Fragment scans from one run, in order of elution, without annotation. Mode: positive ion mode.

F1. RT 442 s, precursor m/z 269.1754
>20% at m/z 169.214, 251.282.
<20% at m/z 109.129, 121.058, 123.091, 127.163, 131.067, 141.180, 148.993, 155.134, 156.188, 167.182, 191.244, 197.241, 209.257, 211.198, 227.256, 234.289, 237.103, 252.211.

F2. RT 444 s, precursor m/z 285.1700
>20% at m/z 138.155, 167.173, 183.182, 267.253, 268.207.
<20% at m/z 74.102, 99.070, 107.127, 123.073, 127.042, 139.060, 140.125, 149.164, 155.185, 156.192, 157.087, 184.127, 185.224, 189.237, 207.260, 209.187, 211.169, 212.200, 221.200, 223.245, 225.246, 227.216, 228.230, 229.177, 240.265, 241.218, 243.203, 251.301, 253.244, 257.268, 266.322.

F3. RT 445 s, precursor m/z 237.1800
>20% at m/z 195.127, 219.240.
<20% at m/z 113.106, 114.121, 115.134, 119.141, 123.123, 135.180, 149.137, 153.077, 163.215, 167.216, 177.225, 179.159, 180.075, 191.201, 195.975, 201.247, 209.257, 220.002.

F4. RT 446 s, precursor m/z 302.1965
>20% at m/z 122.944, 140.096, 197.212, 199.186, 201.111, 213.238, 234.191, 239.287, 243.264, 244.289, 256.297, 258.300, 264.844, 270.260, 272.222, 273.078, 276.244, 287.335.

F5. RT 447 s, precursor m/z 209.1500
>20% at m/z 153.101, 191.180.
<20% at m/z 123.087, 125.094, 133.070, 135.105, 137.136, 139.107, 149.100, 151.170, 152.138, 165.217, 167.152, 177.167, 181.185, 192.219.

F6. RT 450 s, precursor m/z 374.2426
>20% at m/z 311.352, 329.366, 332.398, 356.416, 357.387.
<20% at m/z 139.141, 153.183, 169.169, 171.217, 174.927, 179.976, 183.218, 193.225, 235.298, 290.345, 293.274, 312.055, 316.391, 338.358, 339.364, 355.394.

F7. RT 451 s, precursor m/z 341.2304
>20% at m/z 240.191, 295.339, 305.333, 309.263, 323.334.
<20% at m/z 119.155, 137.136, 149.172, 153.182, 169.213, 180.963, 197.229, 205.120, 209.236, 212.207, 235.220, 239.185, 241.027, 257.225, 265.279, 267.278, 269.286, 277.257, 294.698, 296.289, 309.878, 313.387.

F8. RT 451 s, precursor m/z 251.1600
>20% at m/z 123.110, 205.238, 233.282.
<20% at m/z 121.130, 125.156, 127.090, 128.001, 129.129, 149.142, 151.163, 154.193, 159.190, 163.189, 167.136, 175.159, 187.239, 191.181, 191.963, 195.210, 209.253, 215.262, 234.108.

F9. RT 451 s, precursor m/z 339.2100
>20% at m/z 263.162.
<20% at m/z 119.049, 123.081, 149.060, 163.073, 209.115, 233.151, 239.126, 245.151, 293.173, 303.196, 309.204, 321.207, 339.215.

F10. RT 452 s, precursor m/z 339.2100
>20% at m/z 263.311, 321.374.
<20% at m/z 169.107, 251.288, 255.269, 264.317, 279.289, 283.353, 293.368, 294.348, 297.324, 303.365, 307.355, 309.357.

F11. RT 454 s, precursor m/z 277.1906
>20% at m/z 149.166, 259.315.
<20% at m/z 111.136, 123.155, 151.196, 189.224, 191.240, 201.245, 203.102, 203.920, 205.182, 219.248, 220.176, 221.270, 231.295, 245.262, 246.028, 260.232.

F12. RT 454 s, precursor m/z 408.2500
>20% at m/z 308.328, 362.402, 363.396, 390.446, 391.463.
<20% at m/z 138.100, 308.991.

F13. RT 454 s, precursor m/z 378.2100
>20% at m/z 294.137, 294.189, 303.189, 359.254.

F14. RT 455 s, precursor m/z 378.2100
>20% at m/z 294.255, 360.358, 361.336.
<20% at m/z 115.093, 123.160, 277.280, 292.283, 303.343, 304.375, 320.377, 346.397, 359.360.

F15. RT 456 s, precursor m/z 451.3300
>20% at m/z 388.408, 406.340.
<20% at m/z 389.366, 407.034, 433.503, 434.421.

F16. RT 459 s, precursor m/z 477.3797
>20% at m/z 277.278, 364.390, 376.387, 377.398.
<20% at m/z 140.123, 362.385, 365.446, 378.401, 388.428, 389.310, 390.414, 414.442, 419.484, 431.393, 432.374, 441.357, 458.458, 459.462, 460.438.

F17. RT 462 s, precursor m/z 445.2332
>20% at m/z 400.351, 427.457, 429.311.
<20% at m/z 127.030, 153.177, 179.932, 195.179, 222.878, 238.204, 251.863, 263.962, 267.032, 293.290, 297.346, 300.305, 313.388, 316.353, 336.378, 337.060, 341.172, 361.712, 366.313, 369.362, 370.255, 377.434, 383.752, 385.456, 387.392, 390.981, 394.475, 407.210, 426.388.

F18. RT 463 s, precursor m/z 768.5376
>20% at m/z 392.835, 611.520, 750.641, 751.630.
<20% at m/z 145.065, 202.881, 296.709, 311.914, 315.118, 327.050, 353.202, 363.834, 376.173, 395.155, 449.254, 459.113, 467.041, 501.108, 545.169, 548.685, 574.945, 581.783, 583.016, 583.626, 587.757, 596.934, 618.360, 639.557, 641.745, 674.114, 701.772, 703.602, 705.287, 711.307, 712.275, 765.761.

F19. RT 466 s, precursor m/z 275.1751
>20% at m/z 219.249, 257.233.
<20% at m/z 137.129, 187.214, 189.161, 191.221, 201.183, 215.132, 247.285, 256.232, 257.968.

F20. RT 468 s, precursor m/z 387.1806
>20% at m/z 105.103, 263.140, 281.192.
<20% at m/z 97.062, 109.070, 119.051, 127.032, 137.095, 145.070, 203.145, 233.119, 245.174, 265.206, 369.247.

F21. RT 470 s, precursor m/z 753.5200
>20% at m/z 376.375, 377.382, 378.349.
<20% at m/z 378.953.

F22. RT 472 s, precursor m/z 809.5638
>20% at m/z 434.435.
<20% at m/z 309.280, 313.365, 346.329, 377.212, 397.445, 412.220, 417.763, 429.181, 432.441, 435.230, 503.306, 504.531, 525.374, 534.899, 539.375, 547.546, 559.668, 577.734, 633.532, 661.715, 666.398, 689.817, 723.356, 733.312, 735.724, 744.808, 747.563, 751.311, 756.200, 771.729, 773.478, 774.352, 778.211, 790.976, 791.899.

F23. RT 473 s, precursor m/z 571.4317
>20% at m/z 124.165, 196.253.
<20% at m/z 153.177, 195.142, 196.915, 371.446.

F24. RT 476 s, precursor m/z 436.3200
>20% at m/z 376.346, 377.342, 378.339.
<20% at m/z 336.657, 389.363, 418.397, 419.395.

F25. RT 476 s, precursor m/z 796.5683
>20% at m/z 336.062, 339.104, 393.302, 398.352, 422.003, 465.158, 523.277, 533.829, 565.402, 577.652, 579.569, 637.465, 699.668, 725.676, 737.419, 738.497, 739.446, 753.276, 754.035, 761.297, 765.868, 777.393, 779.604.
<20% at m/z 333.360, 402.263, 432.193, 440.379, 511.434, 536.316, 548.016, 552.539, 632.184, 646.080, 667.781, 695.713, 751.405.

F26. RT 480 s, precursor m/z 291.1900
>20% at m/z 209.196, 231.228, 273.267, 274.229.
<20% at m/z 121.120, 127.104, 134.990, 141.153, 149.153, 169.184, 179.125, 189.241, 193.224, 195.169, 197.240, 203.228, 213.182, 215.260, 217.208, 218.245, 219.165, 221.247, 233.249, 235.218, 245.200, 247.239, 249.211, 255.317, 262.756, 275.267.

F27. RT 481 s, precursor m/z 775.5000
>20% at m/z 398.242, 399.245, 400.248.
<20% at m/z 171.138, 172.142, 328.158, 376.260, 382.204.

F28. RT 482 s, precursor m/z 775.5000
>20% at m/z 398.410, 399.387, 400.371.
<20% at m/z 400.976, 757.648, 758.762.

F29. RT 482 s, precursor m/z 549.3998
>20% at m/z 376.430, 531.564.
<20% at m/z 156.175, 174.211, 377.322, 532.187.

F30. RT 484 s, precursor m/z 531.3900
>20% at m/z 376.424.
<20% at m/z 377.102.

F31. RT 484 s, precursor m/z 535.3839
>20% at m/z 142.123, 160.133.
<20% at m/z 376.260.

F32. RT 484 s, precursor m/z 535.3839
>20% at m/z 376.417, 517.574.
<20% at m/z 142.135, 160.198, 377.133, 516.702, 518.204.

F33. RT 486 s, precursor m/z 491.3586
>20% at m/z 116.118, 376.346.
<20% at m/z 377.314, 433.491, 473.510.

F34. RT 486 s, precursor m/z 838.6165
>20% at m/z 586.498, 651.519, 653.804, 775.479, 838.625.
<20% at m/z 208.069, 241.083, 266.305, 351.221, 368.346, 436.460, 463.503, 520.499, 526.335, 527.360, 537.346, 539.537, 589.596, 614.502, 623.598, 640.729, 715.443, 717.776, 724.499, 736.743, 746.665, 758.554, 766.851, 778.568, 785.806, 798.949, 803.659, 806.590, 811.200, 820.730, 821.748.

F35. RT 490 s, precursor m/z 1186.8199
>20% at m/z 351.109, 598.262, 609.135, 615.752, 707.525, 752.485, 898.620, 937.944, 1034.063, 1064.505, 1088.757, 1126.907, 1142.917, 1147.713, 1167.952, 1169.128, 1180.188.
<20% at m/z 311.012, 432.106, 545.539, 581.752, 621.543, 663.366, 685.512, 768.931, 799.236, 843.368, 863.434, 865.695, 883.599, 938.562, 990.333, 1119.537, 1145.856, 1175.959, 1178.265.

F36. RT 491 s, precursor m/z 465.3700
>20% at m/z 376.418, 377.465, 378.423.
<20% at m/z 336.079, 369.433, 407.487, 419.476, 420.421, 433.304, 437.387, 446.720, 447.482.

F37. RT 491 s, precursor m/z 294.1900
>20% at m/z 294.189.
<20% at m/z 125.071, 126.055, 127.039, 127.058, 192.102, 209.128, 210.113, 210.131, 211.116, 219.113, 220.116, 275.176, 276.179.

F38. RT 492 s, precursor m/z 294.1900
>20% at m/z 209.242, 210.247, 211.220, 275.324, 276.330.
<20% at m/z 277.222.

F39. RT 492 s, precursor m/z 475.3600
>20% at m/z 100.112, 376.260.
<20% at m/z 140.144, 475.359.

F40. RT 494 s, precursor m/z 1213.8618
>20% at m/z 528.558, 545.754, 680.509, 697.640, 1012.711, 1049.032, 1070.069, 1100.856, 1115.039, 1139.137, 1176.298, 1201.726.
<20% at m/z 369.132, 411.162, 579.294, 587.286, 649.808, 757.207, 771.092, 815.970, 905.338, 923.067, 950.842, 988.461, 1001.284, 1040.008, 1091.431, 1120.455, 1127.374, 1169.047, 1171.532, 1177.135, 1181.798, 1182.736, 1190.368, 1205.923.

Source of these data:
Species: Homo sapiens
MS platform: LTQ Orbitrap Velos
Material: primary human airway epithelial cells
Method: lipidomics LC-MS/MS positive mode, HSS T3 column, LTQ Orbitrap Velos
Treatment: icMERS-CoV infection
Time: 48 h
Project: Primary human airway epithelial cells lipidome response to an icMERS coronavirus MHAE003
